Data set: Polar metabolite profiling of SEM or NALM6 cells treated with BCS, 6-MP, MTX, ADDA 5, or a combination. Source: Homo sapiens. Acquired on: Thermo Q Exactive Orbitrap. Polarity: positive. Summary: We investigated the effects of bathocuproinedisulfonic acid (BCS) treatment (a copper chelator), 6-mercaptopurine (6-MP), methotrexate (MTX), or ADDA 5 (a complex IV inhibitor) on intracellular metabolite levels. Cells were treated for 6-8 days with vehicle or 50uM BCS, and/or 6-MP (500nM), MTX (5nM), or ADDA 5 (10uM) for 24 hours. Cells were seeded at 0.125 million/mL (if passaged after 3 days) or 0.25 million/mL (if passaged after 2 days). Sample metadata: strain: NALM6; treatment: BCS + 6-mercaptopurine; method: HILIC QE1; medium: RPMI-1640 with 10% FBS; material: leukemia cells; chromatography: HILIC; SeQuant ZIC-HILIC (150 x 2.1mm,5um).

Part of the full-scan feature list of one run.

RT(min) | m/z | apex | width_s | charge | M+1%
6.45 | 136.112 | 1.6e5 | 8 | - | -
6.45 | 277.074 | 1.6e5 | 22 | - | -
6.45 | 445.177 | 1.6e5 | 14 | - | -
6.45 | 179.063 | 1.5e5 | 74 | - | -
6.48 | 203.056 | 2.9e5 | 8 | - | -
6.48 | 379.087 | 2.5e5 | 18 | - | -
6.48 | 333.092 | 2.4e5 | 69 | - | -
6.53 | 216.050 | 2.5e5 | 29 | - | -
6.58 | 418.145 | 2.5e5 | 55 | - | -
6.58 | 194.117 | 1.6e5 | 85 | - | -
6.58 | 98.984 | 1.4e5 | 11 | - | -
6.61 | 269.039 | 9.3e5 | 13 | - | -
6.61 | 252.107 | 7.3e5 | 35 | - | -
6.61 | 123.055 | 6.3e5 | 30 | - | -
6.61 | 788.615 | 6.0e5 | 32 | 1 | 46
6.61 | 281.139 | 4.7e5 | 79 | - | -
6.61 | 138.038 | 4.5e5 | 16 | - | -
6.61 | 444.379 | 3.7e5 | 27 | - | -
6.61 | 149.034 | 3.7e5 | 16 | - | -
6.61 | 318.092 | 3.4e5 | 16 | - | -
6.61 | 332.075 | 3.3e5 | 13 | - | -
6.61 | 279.118 | 3.2e5 | 32 | - | -
6.61 | 244.081 | 3.1e5 | 42 | - | -
6.61 | 109.039 | 3.1e5 | 16 | - | -
6.61 | 344.097 | 2.8e5 | 24 | - | -
6.61 | 209.059 | 2.7e5 | 14 | - | -
6.61 | 173.021 | 2.6e5 | 14 | - | -
6.61 | 734.568 | 2.6e5 | 50 | - | -
6.61 | 163.071 | 2.4e5 | 18 | - | -
6.61 | 323.079 | 2.4e5 | 29 | - | -
6.61 | 110.023 | 2.3e5 | 14 | - | -
6.61 | 426.096 | 2.2e5 | 32 | - | -
6.61 | 811.601 | 2.1e5 | 53 | - | -
6.61 | 389.118 | 2.1e5 | 61 | - | -
6.61 | 168.011 | 2.1e5 | 29 | - | -
6.61 | 407.021 | 2.0e5 | 30 | - | -
6.61 | 378.169 | 2.0e5 | 43 | - | -
6.61 | 746.604 | 1.9e5 | 55 | - | -
6.61 | 356.167 | 1.7e5 | 64 | - | -
6.61 | 190.050 | 1.7e5 | 77 | - | -
6.61 | 190.097 | 1.7e5 | 27 | - | -
6.61 | 680.478 | 1.7e5 | 22 | - | -
6.61 | 424.108 | 1.6e5 | 13 | - | -
6.61 | 303.118 | 1.4e5 | 53 | - | -
6.61 | 324.092 | 1.3e5 | 19 | - | -
6.61 | 136.021 | 1.3e5 | 18 | - | -
6.64 | 294.081 | 9.6e5 | 34 | - | -
6.64 | 230.065 | 9.3e5 | 78 | - | -
6.64 | 266.087 | 8.6e5 | 59 | - | -
6.64 | 260.076 | 8.2e5 | 32 | - | -
6.64 | 226.180 | 7.4e5 | 79 | - | -
6.64 | 150.066 | 7.2e5 | 14 | - | -
6.64 | 144.065 | 7.2e5 | 51 | - | -
6.64 | 171.112 | 7.1e5 | 71 | - | -
6.64 | 164.055 | 6.9e5 | 40 | - | -
6.64 | 235.092 | 6.9e5 | 30 | - | -
6.64 | 75.055 | 6.4e5 | 79 | - | -
6.64 | 312.114 | 5.8e5 | 64 | - | -
6.64 | 163.097 | 5.7e5 | 11 | - | -
6.64 | 463.119 | 5.7e5 | 18 | - | -
6.64 | 315.081 | 5.5e5 | 30 | - | -
6.64 | 264.071 | 5.2e5 | 55 | - | -
6.64 | 286.103 | 5.2e5 | 47 | - | -
6.64 | 295.113 | 4.9e5 | 32 | - | -
6.64 | 395.054 | 4.7e5 | 13 | - | -
6.64 | 242.066 | 3.7e5 | 32 | - | -
6.64 | 269.076 | 3.7e5 | 27 | - | -
6.64 | 320.097 | 3.6e5 | 19 | - | -
6.64 | 164.994 | 3.5e5 | 16 | - | -
6.64 | 171.040 | 3.5e5 | 43 | - | -
6.64 | 348.092 | 3.4e5 | 42 | - | -
6.64 | 129.066 | 3.4e5 | 18 | - | -
6.64 | 236.076 | 3.3e5 | 21 | - | -
6.64 | 305.001 | 3.1e5 | 10 | - | -
6.64 | 203.056 | 3.1e5 | 19 | - | -
6.64 | 298.093 | 2.9e5 | 16 | - | -
6.64 | 204.063 | 2.6e5 | 16 | - | -
6.64 | 353.043 | 2.6e5 | 18 | - | -
6.64 | 787.603 | 2.5e5 | 74 | - | -
6.64 | 152.034 | 2.3e5 | 83 | - | -
6.64 | 267.083 | 2.2e5 | 63 | - | -
6.64 | 180.086 | 2.1e5 | 43 | - | -
6.64 | 120.044 | 2.1e5 | 92 | - | -
6.64 | 364.123 | 2.0e5 | 55 | - | -
6.64 | 350.156 | 1.9e5 | 63 | - | -
6.64 | 663.452 | 1.9e5 | 24 | - | -
6.64 | 264.107 | 1.9e5 | 40 | - | -
6.64 | 362.157 | 1.9e5 | 38 | - | -
6.64 | 258.080 | 1.8e5 | 45 | - | -
6.64 | 285.107 | 1.8e5 | 21 | - | -
6.64 | 225.071 | 1.7e5 | 13 | - | -
6.64 | 431.112 | 1.7e5 | 10 | - | -
6.64 | 428.384 | 1.6e5 | 27 | - | -
6.64 | 345.092 | 1.5e5 | 19 | - | -
6.64 | 272.075 | 1.4e5 | 11 | - | -
6.64 | 334.124 | 1.4e5 | 16 | - | -
6.66 | 213.015 | 4.8e5 | 14 | - | -
6.66 | 104.070 | 4.3e5 | 50 | - | -
6.66 | 290.086 | 4.3e5 | 27 | - | -
6.66 | 89.034 | 3.7e5 | 16 | - | -
6.66 | 146.044 | 3.6e5 | 77 | - | -
6.66 | 349.087 | 3.3e5 | 39 | - | -
6.66 | 332.061 | 3.0e5 | 38 | - | -
6.66 | 297.069 | 2.9e5 | 16 | - | -
6.66 | 435.086 | 2.1e5 | 14 | - | -
6.66 | 372.140 | 2.0e5 | 32 | - | -
6.66 | 322.113 | 1.8e5 | 53 | - | -
6.66 | 301.048 | 1.8e5 | 13 | - | -
6.72 | 311.087 | 1.2e5 | 27 | - | -
6.74 | 374.119 | 5.4e5 | 22 | - | -
6.74 | 241.081 | 4.7e5 | 21 | - | -
6.74 | 273.071 | 4.3e5 | 40 | - | -
6.74 | 218.085 | 2.7e5 | 16 | - | -
6.74 | 217.089 | 2.4e5 | 67 | - | -
6.74 | 215.102 | 1.4e5 | 11 | - | -
6.74 | 154.061 | 1.1e5 | 22 | - | -
6.77 | 122.081 | 8.7e5 | 21 | - | -
6.77 | 410.082 | 6.8e5 | 18 | - | -
6.77 | 306.129 | 4.9e5 | 22 | - | -
6.77 | 326.088 | 4.8e5 | 14 | - | -
6.77 | 381.053 | 4.1e5 | 19 | - | -
6.77 | 292.066 | 3.5e5 | 22 | - | -
6.77 | 354.083 | 3.2e5 | 22 | - | -
6.77 | 334.113 | 2.5e5 | 55 | - | -
6.77 | 513.146 | 2.4e5 | 16 | - | -
6.77 | 181.060 | 2.0e5 | 51 | - | -
6.77 | 166.108 | 1.8e5 | 13 | - | -
6.77 | 331.044 | 1.8e5 | 13 | - | -
6.77 | 139.119 | 1.3e5 | 14 | - | -
6.80 | 237.108 | 3.3e5 | 22 | - | -
6.80 | 305.134 | 2.9e5 | 22 | - | -
6.80 | 406.070 | 2.5e5 | 18 | - | -
6.80 | 242.113 | 2.5e5 | 45 | - | -
6.80 | 195.037 | 2.3e5 | 21 | - | -
6.80 | 196.119 | 1.9e5 | 21 | - | -
6.80 | 103.086 | 1.9e5 | 22 | - | -
6.80 | 202.180 | 1.4e5 | 29 | - | -
6.80 | 167.092 | 1.4e5 | 8 | - | -
6.80 | 151.050 | 1.4e5 | 26 | - | -
6.80 | 419.129 | 1.3e5 | 13 | - | -
6.82 | 139.074 | 3.1e5 | 18 | - | -
6.82 | 149.082 | 2.2e5 | 43 | - | -
6.82 | 87.092 | 1.8e5 | 18 | - | -
6.82 | 178.108 | 1.6e5 | 55 | - | -
6.82 | 112.087 | 1.4e5 | 13 | - | -
6.88 | 271.092 | 9.2e5 | 29 | - | -
6.88 | 314.097 | 5.6e5 | 21 | - | -
6.88 | 304.113 | 2.7e5 | 43 | - | -
6.88 | 146.081 | 2.4e5 | 29 | - | -
6.88 | 209.003 | 2.2e5 | 22 | - | -
6.88 | 282.117 | 1.4e5 | 26 | - | -
6.88 | 364.098 | 1.1e5 | 11 | - | -
6.90 | 228.061 | 4.8e5 | 24 | - | -
6.90 | 88.112 | 4.1e5 | 30 | - | -
6.90 | 248.124 | 3.9e5 | 34 | - | -
6.90 | 345.103 | 3.0e5 | 18 | - | -
6.90 | 262.103 | 2.6e5 | 26 | - | -
6.90 | 381.038 | 2.4e5 | 22 | - | -
6.90 | 380.118 | 2.0e5 | 69 | - | -
6.90 | 312.082 | 1.8e5 | 8 | - | -
6.90 | 488.150 | 1.7e5 | 24 | - | -
6.93 | 349.076 | 5.2e5 | 18 | - | -
6.93 | 261.071 | 3.4e5 | 27 | - | -
6.93 | 332.108 | 2.5e5 | 35 | - | -
6.93 | 313.150 | 1.8e5 | 22 | - | -
6.93 | 314.085 | 1.6e5 | 19 | - | -
6.93 | 298.053 | 1.5e5 | 16 | - | -
6.93 | 253.081 | 1.4e5 | 32 | - | -
6.93 | 124.039 | 1.4e5 | 11 | - | -
6.93 | 168.011 | 1.2e5 | 10 | - | -
6.93 | 160.097 | 1.1e5 | 11 | - | -
6.96 | 125.092 | 1.4e5 | 18 | - | -
6.96 | 136.021 | 1.2e5 | 24 | - | -
6.98 | 346.124 | 2.1e5 | 22 | - | -
6.98 | 428.075 | 1.8e5 | 18 | - | -
7.01 | 205.068 | 8.3e5 | 14 | - | -
7.01 | 366.132 | 8.1e5 | 21 | 1 | 24
7.01 | 263.087 | 7.0e5 | 26 | - | -
7.01 | 224.066 | 6.4e5 | 19 | - | -
7.01 | 319.124 | 6.1e5 | 19 | - | -
7.01 | 265.103 | 4.6e5 | 30 | - | -
7.01 | 318.081 | 4.3e5 | 32 | - | -
7.01 | 294.069 | 3.6e5 | 19 | - | -
7.01 | 280.102 | 3.5e5 | 47 | - | -
7.01 | 385.135 | 3.5e5 | 24 | - | -
7.01 | 158.044 | 2.9e5 | 80 | - | -
7.01 | 243.061 | 2.9e5 | 21 | - | -
7.01 | 337.031 | 2.6e5 | 66 | - | -
7.01 | 371.058 | 2.0e5 | 13 | - | -
7.01 | 206.056 | 2.0e5 | 19 | - | -
7.01 | 320.080 | 1.5e5 | 13 | - | -
7.01 | 338.044 | 1.5e5 | 16 | - | -
7.01 | 146.980 | 1.4e5 | 13 | - | -
7.01 | 152.070 | 1.1e5 | 13 | - | -
7.01 | 316.102 | 1.1e5 | 8 | - | -
7.01 | 190.107 | 1.1e5 | 16 | - | -
7.04 | 208.081 | 8.6e5 | 26 | - | -
7.04 | 188.055 | 3.3e5 | 32 | - | -
7.04 | 206.066 | 1.9e5 | 82 | - | -
7.06 | 88.076 | 7.1e5 | 101 | - | -
7.06 | 232.100 | 2.6e5 | 23 | - | -
7.06 | 254.077 | 2.6e5 | 19 | - | -
7.06 | 401.214 | 1.7e5 | 18 | - | -
7.06 | 229.199 | 1.6e5 | 18 | - | -
7.06 | 150.127 | 1.3e5 | 37 | - | -
7.06 | 209.077 | 1.1e5 | 26 | - | -
7.09 | 232.042 | 3.5e5 | 19 | - | -
7.09 | 214.032 | 3.1e5 | 16 | - | -
7.09 | 176.055 | 1.6e5 | 48 | - | -
7.09 | 260.087 | 1.4e5 | 21 | - | -
7.09 | 317.048 | 1.4e5 | 18 | - | -
7.09 | 95.060 | 1.2e5 | 11 | - | -
7.12 | 332.095 | 2.8e5 | 22 | - | -
7.12 | 390.114 | 2.2e5 | 18 | - | -
7.12 | 378.103 | 2.1e5 | 50 | - | -
7.12 | 537.191 | 1.4e5 | 19 | - | -
7.14 | 391.134 | 3.5e5 | 24 | - | -
7.14 | 321.129 | 2.7e5 | 23 | - | -
7.14 | 343.161 | 2.1e5 | 29 | - | -
7.14 | 174.087 | 1.8e5 | 24 | - | -
7.14 | 307.113 | 1.4e5 | 24 | - | -
7.14 | 334.075 | 1.4e5 | 14 | - | -
7.17 | 206.102 | 9.2e5 | 26 | - | -
7.17 | 166.090 | 7.6e5 | 27 | - | -
7.17 | 392.118 | 5.8e5 | 32 | - | -
7.17 | 310.111 | 4.0e5 | 32 | - | -
7.17 | 150.076 | 3.8e5 | 23 | - | -
7.17 | 344.108 | 3.3e5 | 16 | - | -
7.17 | 349.124 | 2.7e5 | 26 | - | -
7.17 | 218.065 | 2.6e5 | 67 | - | -
7.17 | 348.139 | 2.1e5 | 23 | - | -
7.17 | 340.077 | 1.7e5 | 14 | - | -
7.17 | 228.050 | 1.6e5 | 13 | - | -
7.17 | 188.091 | 1.4e5 | 27 | - | -
7.17 | 413.082 | 1.2e5 | 18 | - | -
7.17 | 223.092 | 1.1e5 | 22 | - | -
7.17 | 189.985 | 9.7e4 | 8 | - | -
7.17 | 164.082 | 9.6e4 | 11 | - | -
7.20 | 274.092 | 3.8e5 | 50 | - | -
7.20 | 360.092 | 1.9e5 | 43 | - | -
7.20 | 308.097 | 1.8e5 | 64 | - | -
7.20 | 160.097 | 1.3e5 | 14 | - | -
7.20 | 316.113 | 1.1e5 | 14 | - | -
7.22 | 431.093 | 1.7e5 | 24 | - | -
7.22 | 445.177 | 1.3e5 | 13 | - | -
7.22 | 200.184 | 8.9e4 | 13 | - | -
7.25 | 124.082 | 7.0e5 | 19 | - | -
7.25 | 237.196 | 1.1e5 | 11 | - | -
7.30 | 107.065 | 5.3e5 | 22 | - | -
7.30 | 78.067 | 4.4e5 | 22 | - | -
7.30 | 284.106 | 3.9e5 | 10 | 1 | 32
7.30 | 362.083 | 3.2e5 | 14 | - | -
7.30 | 332.145 | 3.2e5 | 26 | - | -
7.30 | 258.128 | 2.8e5 | 14 | - | -
7.30 | 255.108 | 2.7e5 | 24 | - | -
7.30 | 167.154 | 1.7e5 | 37 | - | -
7.30 | 240.050 | 1.5e5 | 11 | - | -
7.30 | 276.119 | 1.3e5 | 14 | - | -
7.33 | 411.120 | 5.2e5 | 8 | - | -
7.33 | 456.070 | 4.2e5 | 34 | - | -
7.33 | 255.058 | 2.5e5 | 19 | - | -
7.33 | 432.125 | 2.1e5 | 24 | - | -
7.33 | 147.091 | 1.4e5 | 21 | - | -
7.33 | 166.108 | 1.2e5 | 27 | - | -
7.33 | 186.039 | 1.1e5 | 11 | - | -
7.36 | 197.055 | 5.7e5 | 22 | - | -
7.36 | 251.123 | 5.6e5 | 14 | - | -
7.36 | 72.068 | 4.8e5 | 16 | - | -
7.36 | 253.118 | 4.5e5 | 47 | - | -
7.36 | 258.087 | 2.9e5 | 16 | - | -
7.36 | 182.044 | 1.8e5 | 50 | - | -
7.36 | 635.037 | 1.8e5 | 14 | - | -
7.36 | 117.102 | 1.4e5 | 37 | - | -
7.36 | 337.087 | 1.3e5 | 18 | - | -
7.36 | 126.066 | 1.2e5 | 27 | - | -
7.38 | 124.082 | 7.9e5 | 11 | - | -
7.38 | 216.097 | 1.4e5 | 40 | - | -
7.41 | 258.220 | 3.3e5 | 11 | - | -
7.44 | 203.055 | 3.3e5 | 13 | - | -
7.44 | 257.999 | 3.1e5 | 21 | - | -
7.44 | 132.061 | 2.8e5 | 16 | - | -
7.44 | 204.050 | 2.4e5 | 16 | - | -
7.46 | 227.066 | 9.8e5 | 13 | - | -
7.46 | 314.107 | 9.0e5 | 8 | - | -
7.46 | 446.053 | 8.9e5 | 8 | - | -
7.46 | 390.059 | 8.4e5 | 8 | - | -
7.46 | 259.107 | 8.2e5 | 16 | - | -
7.46 | 179.040 | 8.1e5 | 8 | - | -
7.46 | 336.052 | 8.1e5 | 10 | - | -
7.46 | 444.056 | 7.7e5 | 8 | - | -
7.46 | 719.057 | 7.2e5 | 8 | - | -
7.46 | 305.097 | 7.1e5 | 14 | - | -
7.46 | 234.080 | 6.9e5 | 16 | - | -
7.46 | 199.060 | 6.9e5 | 8 | - | -
7.46 | 124.999 | 6.8e5 | 13 | - | -
7.46 | 448.050 | 6.5e5 | 8 | - | -
7.46 | 149.034 | 6.3e5 | 6 | - | -
7.46 | 143.045 | 5.9e5 | 8 | - | -
7.46 | 244.093 | 5.6e5 | 8 | - | -
7.46 | 499.056 | 5.0e5 | 16 | - | -
7.46 | 159.076 | 4.9e5 | 18 | - | -
7.46 | 335.037 | 4.6e5 | 6 | - | -
7.46 | 364.134 | 4.5e5 | 18 | - | -
7.46 | 408.113 | 4.5e5 | 13 | - | -
7.46 | 261.060 | 4.4e5 | 11 | - | -
7.46 | 391.052 | 4.3e5 | 6 | - | -
7.46 | 275.075 | 4.3e5 | 8 | - | -
7.46 | 293.086 | 4.2e5 | 26 | - | -
7.46 | 287.043 | 3.8e5 | 13 | - | -
7.46 | 393.049 | 3.7e5 | 10 | - | -
7.46 | 181.049 | 3.6e5 | 10 | - | -
7.46 | 309.128 | 3.5e5 | 10 | - | -
7.46 | 97.028 | 3.3e5 | 10 | - | -
7.46 | 197.044 | 3.3e5 | 8 | - | -
7.46 | 442.058 | 3.3e5 | 8 | - | -
7.46 | 395.015 | 3.2e5 | 8 | - | -
7.46 | 181.037 | 3.2e5 | 8 | - | -
7.46 | 135.095 | 3.2e5 | 8 | - | -
7.46 | 707.075 | 3.0e5 | 13 | - | -
7.46 | 204.063 | 2.8e5 | 8 | - | -
7.46 | 170.044 | 2.7e5 | 21 | - | -
7.46 | 353.118 | 2.5e5 | 23 | - | -
7.46 | 205.081 | 2.5e5 | 16 | - | -
7.46 | 307.113 | 2.3e5 | 16 | - | -
7.46 | 395.047 | 2.2e5 | 10 | - | -
7.46 | 389.179 | 2.2e5 | 8 | - | -
7.46 | 503.050 | 2.2e5 | 10 | - | -
7.46 | 221.076 | 2.1e5 | 10 | - | -
7.46 | 476.140 | 2.1e5 | 29 | - | -
7.46 | 300.069 | 2.1e5 | 21 | - | -
7.46 | 450.047 | 2.1e5 | 11 | - | -
7.46 | 210.061 | 2.1e5 | 8 | - | -
7.46 | 294.101 | 1.8e5 | 63 | - | -
7.46 | 216.050 | 1.7e5 | 18 | - | -
7.46 | 348.092 | 1.7e5 | 11 | - | -
7.46 | 358.114 | 1.6e5 | 13 | - | -
7.46 | 322.112 | 1.6e5 | 10 | - | -
7.46 | 141.029 | 1.5e5 | 34 | - | -
7.46 | 151.050 | 1.4e5 | 24 | - | -
7.46 | 146.165 | 1.4e5 | 14 | - | -
7.46 | 177.087 | 1.3e5 | 18 | - | -
7.46 | 316.113 | 1.3e5 | 14 | - | -
7.46 | 144.029 | 1.2e5 | 19 | - | -
7.49 | 132.081 | 8.9e5 | 13 | - | -
7.49 | 177.043 | 8.7e5 | 10 | - | -
7.49 | 285.046 | 6.4e5 | 10 | - | -
7.49 | 342.044 | 6.3e5 | 13 | - | -
7.49 | 121.039 | 6.0e5 | 8 | - | -
7.49 | 283.049 | 3.8e5 | 13 | - | -
7.49 | 386.119 | 3.7e5 | 11 | - | -
7.49 | 256.103 | 3.6e5 | 14 | - | -
7.49 | 115.050 | 3.6e5 | 22 | - | -
7.49 | 132.117 | 3.5e5 | 8 | - | -
7.49 | 393.102 | 3.3e5 | 10 | - | -
7.49 | 111.019 | 3.3e5 | 8 | - | -
7.49 | 132.085 | 3.3e5 | 14 | - | -
7.49 | 243.049 | 2.9e5 | 10 | - | -
7.49 | 432.143 | 2.3e5 | 10 | - | -
7.49 | 240.107 | 2.3e5 | 11 | - | -
7.49 | 239.139 | 2.2e5 | 87 | - | -
7.49 | 267.118 | 2.2e5 | 48 | - | -
7.49 | 352.123 | 2.2e5 | 37 | - | -
7.49 | 405.208 | 1.9e5 | 18 | - | -
7.49 | 429.125 | 1.9e5 | 29 | - | -
7.49 | 417.113 | 1.9e5 | 13 | - | -
7.49 | 215.102 | 1.9e5 | 39 | - | -
7.49 | 185.044 | 1.8e5 | 10 | - | -
7.49 | 721.053 | 1.8e5 | 13 | - | -
7.49 | 190.129 | 1.8e5 | 13 | - | -
7.49 | 581.993 | 1.7e5 | 16 | - | -
7.49 | 238.082 | 1.7e5 | 13 | - | -
7.49 | 413.021 | 1.7e5 | 208 | - | -
7.49 | 375.102 | 1.7e5 | 19 | - | -
7.49 | 86.096 | 1.6e5 | 21 | - | -
7.49 | 379.134 | 1.6e5 | 16 | - | -
7.49 | 365.119 | 1.3e5 | 21 | - | -
7.52 | 132.070 | 6.0e5 | 19 | - | -
7.54 | 132.037 | 2.0e5 | 14 | - | -
7.54 | 522.251 | 1.7e5 | 24 | - | -
7.54 | 254.121 | 1.5e5 | 27 | - | -
7.54 | 345.092 | 1.2e5 | 26 | - | -
7.57 | 383.012 | 2.2e5 | 14 | - | -
7.57 | 124.123 | 2.2e5 | 45 | - | -
7.60 | 141.999 | 7.4e5 | 13 | - | -
7.60 | 129.066 | 3.8e5 | 39 | - | -
7.60 | 335.127 | 2.9e5 | 13 | - | -
7.60 | 223.092 | 2.0e5 | 16 | - | -
7.60 | 396.113 | 2.0e5 | 77 | - | -
7.60 | 789.617 | 1.8e5 | 21 | - | -
7.60 | 123.988 | 1.8e5 | 15 | - | -
7.60 | 233.113 | 1.7e5 | 43 | - | -
7.60 | 316.064 | 1.4e5 | 13 | - | -
7.60 | 361.087 | 1.4e5 | 13 | - | -
7.60 | 542.068 | 1.4e5 | 16 | - | -
7.60 | 301.066 | 1.2e5 | 13 | - | -
7.60 | 143.081 | 1.2e5 | 23 | - | -
7.68 | 374.130 | 3.4e5 | 15 | - | -
7.68 | 445.107 | 1.2e5 | 10 | - | -
7.68 | 288.070 | 1.0e5 | 13 | - | -
7.71 | 189.196 | 5.0e5 | 18 | - | -
